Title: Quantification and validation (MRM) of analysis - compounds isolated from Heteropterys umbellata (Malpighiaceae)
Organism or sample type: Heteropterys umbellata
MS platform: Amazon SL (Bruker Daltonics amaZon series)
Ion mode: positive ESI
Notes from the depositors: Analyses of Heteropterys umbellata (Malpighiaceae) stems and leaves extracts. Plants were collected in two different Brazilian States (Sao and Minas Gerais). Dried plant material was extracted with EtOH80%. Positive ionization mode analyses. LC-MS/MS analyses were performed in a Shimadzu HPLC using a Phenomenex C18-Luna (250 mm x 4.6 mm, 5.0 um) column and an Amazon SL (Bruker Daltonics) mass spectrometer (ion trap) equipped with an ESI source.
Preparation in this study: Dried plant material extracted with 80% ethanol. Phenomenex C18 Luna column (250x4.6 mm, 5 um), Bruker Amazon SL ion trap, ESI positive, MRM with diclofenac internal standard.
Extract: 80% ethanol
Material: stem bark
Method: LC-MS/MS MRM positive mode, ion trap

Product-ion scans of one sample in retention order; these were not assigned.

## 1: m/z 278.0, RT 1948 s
m/z	278.0	276.2
height	614	1000

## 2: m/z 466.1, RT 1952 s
m/z	466.0	464.3
height	1000	180

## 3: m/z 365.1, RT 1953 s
m/z	365.3	365.1	363.1
height	30	1000	731

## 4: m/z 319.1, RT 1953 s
m/z	319.1	317.2
height	1000	24

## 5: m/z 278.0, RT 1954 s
m/z	277.9	276.2
height	1000	361

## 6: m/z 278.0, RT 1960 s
m/z	278.1	278.0	277.2
height	80	225	1000

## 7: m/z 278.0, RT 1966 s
m/z	278.1	277.9	276.2
height	413	195	1000

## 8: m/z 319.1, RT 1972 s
m/z	319.1	317.4
height	718	1000

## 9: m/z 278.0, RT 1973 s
m/z	278.2	276.2
height	907	1000

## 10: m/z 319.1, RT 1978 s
m/z	319.1	318.4	318.1
height	784	35	1000

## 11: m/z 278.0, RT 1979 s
m/z	278.2	276.2
height	1000	951

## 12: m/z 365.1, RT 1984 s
m/z	365.2	363.2	362.8
height	1000	78	43

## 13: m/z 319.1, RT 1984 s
m/z	319.2	318.0
height	1000	701

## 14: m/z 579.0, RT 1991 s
m/z	561.6	555.2	547.3	541.6	505.5	505.2	492.1	475.3	447.1	431.1	403.2	387.9	357.1	355.2	318.0	311.1	285.2	271.2	252.8	240.9	239.1	209.1
height	311	410	414	359	406	1000	393	570	460	545	443	313	718	456	392	811	515	321	318	348	385	570

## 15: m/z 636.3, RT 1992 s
m/z	619.5	617.5	602.3	601.3	599.1	561.2	507.2	477.2	443.3	415.2	411.1	403.3	357.2	345.2	341.2	339.1	329.1	327.2	313.1	283.2	268.8	222.9
height	802	700	504	514	766	658	744	515	652	689	507	559	1000	585	522	805	982	501	501	895	524	827

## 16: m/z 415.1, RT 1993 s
m/z	397.3	396.6	396.3	381.1	378.2	359.1	341.2	327.1	298.9	285.2	283.1	267.5	267.1	255.5	255.1	211.2	209.4	209.0	208.0	197.0	193.1	179.2
height	341	89	456	88	193	107	226	212	149	168	198	92	580	195	1000	98	84	438	108	150	158	90

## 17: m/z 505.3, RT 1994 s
m/z	486.4	486.1	471.1	455.2	371.7	371.2	345.5	345.1	299.2	297.4	297.1	283.5	283.1	227.5	227.1
height	51	577	249	197	96	937	69	598	66	36	386	99	1000	68	616

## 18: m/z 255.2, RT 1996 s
m/z	181.5	181.1	136.8	123.4	123.2	80.3	80.0
height	120	1000	219	106	339	53	429

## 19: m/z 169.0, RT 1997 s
m/z	169.1	160.6	151.5	151.1	150.4	141.4	141.1	140.2	137.2	134.3	123.6	123.2	121.8	111.2	110.5	110.2	109.8	109.4	108.6	108.3	81.5
height	91	73	28	259	30	36	213	90	26	25	70	393	84	120	52	64	161	1000	25	99	39

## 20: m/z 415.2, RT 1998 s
m/z	414.9	397.2	396.3	379.2	378.2	357.1	341.2	329.2	283.1	269.1	267.1	255.1	253.0	251.1	234.9	223.0	209.1	207.0	197.1	154.1	131.0	123.3
height	319	198	644	233	298	203	575	270	365	212	375	661	188	191	155	226	1000	230	152	273	169	191

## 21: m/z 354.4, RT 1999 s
m/z	354.6	354.3	335.2	333.9	333.4	332.1	331.7	331.3	317.3	313.6	313.3	295.3	285.0	267.1	265.1	215.1	209.1	204.2	183.1	169.1
height	76	198	112	21	39	44	233	1000	22	25	132	89	25	27	27	34	22	21	21	21

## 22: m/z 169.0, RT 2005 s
m/z	169.1	152.1	151.5	151.1	149.9	141.7	141.2	139.4	137.8	127.4	123.6	123.3	113.4	111.3	110.2	109.7	109.3	108.3	95.3	67.3
height	54	84	35	329	74	36	162	31	42	30	66	374	34	85	52	259	1000	73	23	35

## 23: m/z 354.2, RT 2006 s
m/z	354.3	336.0	335.3	333.3	331.7	331.3	313.6	313.3	307.1	295.1	293.1	289.2	275.3	265.1	234.9	217.1	209.1	195.1	187.3	177.2	151.3	139.3
height	156	36	182	46	165	1000	43	212	71	45	41	34	33	80	34	39	78	46	38	45	44	42

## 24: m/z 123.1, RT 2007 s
m/z	123.3	122.3
height	1000	57

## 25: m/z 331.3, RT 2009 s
m/z	331.7	331.3	313.7	313.3	295.2	129.2
height	193	1000	16	162	14	19
